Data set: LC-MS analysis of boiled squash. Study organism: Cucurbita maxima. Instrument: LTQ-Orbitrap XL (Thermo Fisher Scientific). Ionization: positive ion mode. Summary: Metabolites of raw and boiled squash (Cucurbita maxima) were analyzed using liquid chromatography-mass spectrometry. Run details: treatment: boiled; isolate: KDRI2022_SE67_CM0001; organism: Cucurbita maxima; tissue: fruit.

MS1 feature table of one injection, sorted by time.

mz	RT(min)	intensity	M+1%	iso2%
1103.703	44.77	1.2e5	-	-
378.044	44.79	9.6e4	-	-
376.047	44.79	6.9e4	-	-
146.980	44.98	5.4e5	-	-
378.045	44.98	6.6e4	-	-
578.793	44.98	6.0e4	-	-
235.186	45.00	2.4e5	-	-
235.175	45.00	2.4e5	-	-
235.168	45.00	9.2e4	14	-
267.172	45.00	8.2e4	-	-
235.170	45.08	1.0e5	-	-
358.980	45.11	5.7e5	11	36
655.031	45.11	1.2e5	23	67
132.102	45.17	9.9e4	-	-
581.789	45.19	9.7e4	42	-
378.045	45.19	6.5e4	-	-
570.807	45.22	1.3e5	37	-
337.274	45.22	1.0e5	25	-
487.166	45.22	7.9e4	-	-
778.555	45.25	2.0e5	-	-
759.541	45.25	1.3e5	-	-
325.113	45.25	6.5e4	-	-
1146.715	45.27	4.2e5	-	-
1126.649	45.27	1.4e5	-	-
578.292	45.30	7.8e4	-	-
1102.661	45.33	5.9e5	-	-
570.305	45.33	2.5e5	-	-
1360.741	45.33	1.0e5	142	-
597.488	45.35	1.7e5	50	-
1362.245	45.38	7.8e4	-	-
777.552	45.44	4.1e5	-	-
1103.664	45.44	2.2e5	-	-
939.605	45.44	2.1e5	53	21
335.258	45.44	1.4e5	-	-
582.291	45.44	6.7e4	-	-
760.544	45.44	6.5e4	-	-
1101.696	45.46	4.4e5	70	-
1147.719	45.46	2.6e5	42	11
1121.694	45.46	2.1e5	24	-
1361.743	45.46	1.5e5	-	-
656.525	45.46	1.0e5	-	-
1139.613	45.46	9.6e4	60	26
708.512	45.46	7.2e4	-	-
307.987	45.46	5.7e4	-	-
146.980	45.49	5.8e5	-	-
1191.627	45.52	7.4e4	-	-
295.227	45.66	6.5e4	-	-
338.266	45.74	1.1e5	21	-
235.174	45.76	1.7e5	-	-
235.186	45.79	2.4e5	17	-
804.264	45.79	8.0e4	-	-
796.549	45.79	7.7e4	-	-
670.429	45.82	6.7e4	32	-
518.322	45.87	2.1e5	29	-
146.980	45.92	5.9e5	-	-
235.192	46.05	8.0e4	-	-
406.329	46.05	7.0e4	-	-
664.491	46.08	7.3e4	-	-
485.287	46.10	8.1e4	-	-
522.355	46.21	5.6e5	28	-
378.047	46.21	6.3e4	-	-
544.337	46.21	5.8e4	30	-
235.175	46.23	2.3e5	-	-
583.414	46.23	1.2e5	44	-
618.428	46.23	7.5e4	34	-
515.319	46.28	6.4e4	22	-
654.603	46.34	1.1e5	-	-
236.178	46.47	1.7e5	-	-
378.045	46.49	6.9e4	-	-
378.044	46.52	7.3e4	-	-
235.185	46.55	2.7e5	-	-
235.175	46.55	2.4e5	-	-
748.476	46.55	6.0e4	41	-
541.334	46.57	9.4e4	36	-
235.170	46.57	9.2e4	13	-
536.379	46.57	6.0e4	30	-
527.204	46.62	9.2e4	29	-
1158.344	46.68	5.7e4	21	-
235.192	46.70	9.2e4	14	-
406.280	46.83	1.0e5	24	-
383.204	46.83	8.0e4	16	-
235.174	46.88	2.0e5	-	-
512.285	46.88	6.9e4	-	-
327.271	47.12	1.8e5	-	-
102.128	47.20	2.5e5	4	-
235.189	47.20	9.2e4	-	-
834.909	47.22	6.7e4	-	-
235.175	47.30	2.4e5	-	-
541.334	47.30	9.4e4	23	-
583.414	47.38	1.4e5	46	9
657.412	47.38	8.8e4	-	-
394.329	47.38	7.0e4	18	-
235.175	47.58	2.3e5	-	-
235.191	47.58	9.3e4	-	-
235.169	47.61	8.5e4	-	-
226.951	47.64	1.2e5	-	-
279.159	47.64	1.0e5	17	-
1110.624	47.66	1.0e5	100	-
690.507	47.66	8.5e4	-	-
305.171	47.69	7.5e4	16	-
599.409	47.71	1.0e5	-	-
297.242	47.84	5.9e4	-	-
321.166	47.87	8.5e4	-	-
770.460	48.10	1.2e5	41	13
320.256	48.10	7.3e4	-	-
283.263	48.13	1.5e5	18	-
686.439	48.21	6.3e4	-	-
590.426	48.21	5.7e4	37	-
544.337	48.23	1.2e5	28	-
235.175	48.26	2.7e5	-	-
636.423	48.26	8.8e4	30	-
235.166	48.39	6.3e4	-	-
235.185	48.47	2.9e5	-	-
235.175	48.47	2.7e5	-	-
338.342	48.49	7.9e4	-	-
676.491	48.52	5.1e5	-	-
235.196	48.54	6.1e4	-	-
677.495	48.62	2.2e5	-	-
158.964	48.62	6.4e4	-	-
226.159	48.70	1.6e5	16	-
235.191	48.80	9.1e4	15	-
685.435	48.83	1.3e5	-	-
565.404	48.83	1.1e5	47	-
145.985	48.83	6.6e4	-	-
698.473	48.86	9.4e4	-	-
832.898	48.86	5.7e4	-	-
207.159	48.91	1.9e5	-	-
235.175	49.12	3.1e5	-	-
266.232	49.24	2.2e5	14	-
617.514	49.30	6.3e4	-	-
600.468	49.30	6.2e4	28	-
615.404	49.30	6.1e4	40	-
403.232	49.32	3.2e5	19	-
1282.753	49.32	2.5e5	69	29
600.418	49.32	2.1e5	-	-
448.290	49.32	1.6e5	21	-
174.128	49.35	1.9e5	-	-
1287.708	49.37	3.1e5	64	29
235.169	49.37	9.3e4	14	-
507.365	49.40	7.7e4	-	-
235.185	49.42	3.7e5	18	-
378.045	49.42	8.6e4	-	-
1123.714	49.42	8.1e4	53	-
235.175	49.48	3.1e5	-	-
556.442	49.50	9.2e4	28	-
235.169	49.53	1.0e5	13	-
954.615	49.53	8.0e4	60	-
959.571	49.55	7.4e4	-	-
409.274	49.58	6.0e4	37	-
228.232	49.61	1.7e5	15	-
324.290	49.61	1.2e5	20	-
235.170	49.61	1.2e5	-	-
452.394	49.61	6.2e4	-	-
506.254	49.63	2.1e5	42	-
723.400	49.63	1.1e5	48	-
489.227	49.66	2.0e5	31	-
1015.403	49.66	8.7e4	65	-
864.258	49.66	6.3e4	56	83
512.416	49.71	9.2e4	24	-
415.198	49.78	6.1e4	-	-
468.389	49.89	7.0e4	33	-
655.397	49.94	3.8e5	-	-
599.409	49.94	1.0e5	42	-
364.342	49.94	6.9e4	-	-
235.176	49.97	1.9e5	-	-
378.047	49.97	6.5e4	-	-
656.400	50.04	1.5e5	24	-
615.404	50.04	7.3e4	-	-
600.468	50.04	7.1e4	28	-
235.175	50.07	3.1e5	-	-
399.065	50.07	1.2e5	-	-
607.412	50.07	1.0e5	46	-
337.144	50.07	1.0e5	17	-
832.397	50.07	7.9e4	-	-
359.125	50.09	5.8e4	-	-
821.406	50.15	2.8e5	-	-
235.186	50.15	2.8e5	-	-
378.044	50.15	8.3e4	-	-
310.310	50.15	8.0e4	22	-
553.596	50.15	7.0e4	-	-
556.442	50.22	1.3e5	24	-
408.368	50.22	1.2e5	16	-
380.337	50.22	6.6e4	-	-
684.203	50.30	9.3e4	-	-
821.907	50.33	2.5e5	-	-
235.175	50.35	2.7e5	-	-
235.185	50.35	2.5e5	20	-
235.172	50.35	1.0e5	-	-
750.407	50.35	8.1e4	54	-
623.407	50.38	5.9e5	47	10
376.030	50.38	6.1e4	-	-
512.415	50.40	1.1e5	25	-
235.168	50.40	8.5e4	-	-
409.274	50.43	6.7e4	23	-
583.414	50.48	1.2e5	53	-
473.345	50.56	6.7e4	23	-
350.266	50.58	1.6e5	-	-
468.389	50.58	1.1e5	-	-
496.421	50.58	9.0e4	30	-
235.168	50.58	8.6e4	-	-
822.409	50.64	1.2e5	-	-
392.287	50.64	1.0e5	-	-
935.570	50.69	4.5e5	54	17
930.615	50.69	3.2e5	48	13
589.482	50.69	1.0e5	53	-
391.284	50.71	3.9e5	-	-
424.363	50.74	9.3e4	20	-
429.318	50.74	8.6e4	-	-
619.436	50.74	7.2e4	34	-
702.536	50.74	6.6e4	31	-
413.266	50.76	3.8e5	30	-
452.394	50.76	1.2e5	25	-
693.418	50.76	7.7e4	-	-
235.193	50.79	8.5e4	-	-
376.048	50.84	6.2e4	-	-
408.368	50.92	1.8e5	24	-
385.292	50.92	1.3e5	21	-
380.337	50.94	8.7e4	-	-
495.300	50.97	6.5e4	38	-
376.030	50.97	6.0e4	-	-
658.510	50.99	1.1e5	35	-
341.266	51.09	2.5e5	16	-
364.342	51.09	2.0e5	16	-
336.311	51.09	7.9e4	-	-
1099.639	51.12	1.2e5	-	-
366.298	51.15	6.9e4	23	-
429.261	51.20	1.0e5	28	-
1126.687	51.22	5.4e5	-	-
235.175	51.22	2.8e5	-	-
614.484	51.22	2.4e5	-	-
1094.684	51.22	9.4e4	-	-
1100.643	51.22	9.0e4	43	-
934.719	51.22	7.4e4	-	-
376.026	51.22	6.5e4	-	-
380.042	51.27	7.1e4	-	-
619.437	51.30	2.1e5	46	13
618.428	51.30	1.9e5	-	-
601.425	51.30	1.2e5	42	-
1095.687	51.30	5.9e4	37	-
570.457	51.32	3.3e5	30	-
378.045	51.32	9.0e4	-	-
617.420	51.32	8.0e4	-	-
235.175	51.35	2.1e5	-	-
575.413	51.35	1.6e5	27	-
376.049	51.35	6.4e4	-	-
578.420	51.40	6.9e4	46	-
723.378	51.43	7.7e4	-	-
526.431	51.45	4.2e5	30	-
531.387	51.45	1.9e5	28	-
915.705	51.45	1.2e5	57	-
933.717	51.45	1.2e5	-	-
931.700	51.45	1.1e5	65	-
947.695	51.45	1.0e5	50	-
1035.664	51.45	1.0e5	79	-
935.733	51.45	8.6e4	66	-
949.711	51.45	8.3e4	62	-
693.528	51.45	6.2e4	-	-
376.028	51.45	5.7e4	-	-
553.261	51.50	8.0e4	-	-
643.588	51.55	9.5e4	31	-
649.360	51.55	9.0e4	32	-
730.245	51.55	8.3e4	58	41
666.604	51.55	7.1e4	-	-
702.214	51.58	1.5e5	55	37
1253.532	51.58	7.3e4	72	-
235.192	51.60	9.0e4	-	-
767.156	51.68	4.7e5	29	69
771.149	51.68	8.5e4	35	-
961.645	51.68	7.4e4	-	-
427.245	51.70	1.5e5	28	-
601.425	51.70	1.5e5	43	-
618.428	51.70	1.2e5	-	-
353.121	51.70	1.1e5	-	-
378.045	51.70	1.1e5	-	-
469.331	51.73	7.6e4	32	-
419.036	51.73	6.8e4	-	-
1030.577	51.73	5.8e4	34	-
429.261	51.78	6.7e4	26	-
977.560	51.80	2.8e5	-	-
1029.574	51.80	8.7e4	-	-
979.568	51.80	5.8e4	24	-
444.337	51.83	6.0e4	-	-
629.273	51.85	3.7e5	32	8
438.379	51.85	2.6e5	-	-
235.175	51.87	3.0e5	-	-
376.027	51.87	7.3e4	-	-
978.564	51.92	1.6e5	-	-
598.489	51.92	1.4e5	-	-
1141.658	51.92	1.2e5	34	-
939.605	51.92	8.4e4	-	-
607.291	51.95	5.9e5	37	-
422.384	51.95	4.7e5	26	-
1118.723	51.95	2.7e5	56	-
489.279	51.95	2.2e5	75	-
394.352	51.95	2.1e5	25	-
399.308	51.95	2.0e5	26	-
656.525	51.95	9.9e4	57	16
1215.566	51.95	7.6e4	74	20
794.578	51.95	7.0e4	-	-
470.363	51.98	3.6e5	32	6
425.305	51.98	2.1e5	31	-
777.551	52.00	2.8e5	50	12
597.488	52.00	1.3e5	-	-
337.274	52.00	1.0e5	20	-
335.258	52.00	9.1e4	26	-
659.478	52.00	6.5e4	47	-
759.541	52.03	1.1e5	57	14
959.079	52.05	1.1e5	74	-
554.463	52.08	1.9e5	28	-
1033.579	52.08	1.6e5	58	23
376.027	52.08	7.9e4	-	-
1146.754	52.11	2.0e5	69	-
380.042	52.11	9.2e4	-	-
393.279	52.11	7.2e4	35	-
1120.729	52.11	7.1e4	22	-
378.358	52.13	4.1e5	22	-
1140.656	52.13	3.9e5	-	-
1279.714	52.13	2.0e5	136	-
350.326	52.13	1.6e5	17	-
378.046	52.13	1.1e5	-	-
958.578	52.13	9.7e4	86	-
1110.665	52.13	8.5e4	-	-
481.290	52.13	6.2e4	-	-
1124.718	52.13	6.0e4	-	-
387.250	52.18	6.3e4	-	-
235.174	52.21	2.8e5	-	-
510.436	52.23	3.3e5	24	-
487.360	52.23	1.9e5	24	-
482.405	52.28	3.7e5	23	-
1127.690	52.30	1.2e5	-	-
612.290	52.30	9.9e4	-	-
235.185	52.33	3.0e5	-	-
376.048	52.33	7.5e4	-	-
609.258	52.33	6.2e4	-	-
1139.652	52.38	5.1e5	-	-
466.410	52.38	3.4e5	26	-
443.334	52.38	2.4e5	24	-
235.188	52.38	1.5e5	-	-
818.914	52.38	9.9e4	-	-
439.382	52.38	6.5e4	-	-
609.307	52.38	6.1e4	35	-
235.186	52.40	2.9e5	-	-
376.050	52.40	7.9e4	-	-
609.301	52.40	6.5e4	33	-
378.042	52.43	1.1e5	-	-
376.027	52.43	8.5e4	-	-
609.261	52.43	6.9e4	-	-
1253.532	52.43	6.6e4	-	-
475.387	52.52	2.3e5	24	-
579.270	52.52	7.2e4	-	-
378.047	52.65	7.3e4	-	-
607.265	52.68	5.1e5	36	-
355.282	52.68	1.5e5	17	-
624.291	52.68	6.9e4	-	-
309.997	52.70	5.3e5	12	-
308.000	52.70	5.3e5	-	-
1148.731	52.70	4.7e5	72	23
235.175	52.70	3.0e5	-	-
625.275	52.70	2.1e5	41	-
1361.748	52.70	1.2e5	120	-
236.187	52.70	6.5e4	-	-
382.029	52.73	2.8e5	-	-
571.313	52.73	1.5e5	64	-
1141.631	52.73	1.5e5	65	-
779.567	52.73	9.6e4	50	-
599.503	52.73	6.6e4	-	-
1103.674	52.76	1.9e5	50	18
235.169	52.76	9.9e4	16	-
1363.252	52.76	9.3e4	-	-
311.994	52.83	1.5e5	-	-
427.245	52.83	8.9e4	-	-
1127.662	52.86	4.6e5	25	-
401.284	52.86	2.4e5	36	-
653.572	52.86	6.9e4	-	-
1362.250	52.88	1.9e5	-	-
1193.643	52.88	6.8e4	-	-
307.988	52.91	6.6e4	-	-
643.286	52.91	6.5e4	-	-
834.407	52.91	6.4e4	-	-
554.176	52.96	2.0e5	31	-
641.270	52.96	9.5e4	-	-
669.418	53.01	8.3e4	34	-
235.176	53.06	3.1e5	-	-
1271.728	53.06	1.1e5	83	36
235.185	53.08	2.7e5	-	-
378.044	53.08	1.1e5	-	-
376.029	53.08	9.5e4	-	-
609.262	53.08	6.6e4	-	-
849.773	53.11	5.7e4	51	-
682.447	53.14	1.3e5	57	13
723.379	53.14	9.7e4	38	-
429.261	53.14	6.3e4	-	-
861.773	53.14	6.1e4	-	-
374.303	53.16	1.4e5	24	-
235.193	53.16	1.1e5	-	-
666.604	53.19	9.2e4	-	-
577.480	53.21	6.8e4	-	-
1143.972	53.21	6.3e4	73	34
649.360	53.24	9.2e4	33	-
589.480	53.26	1.1e5	-	-
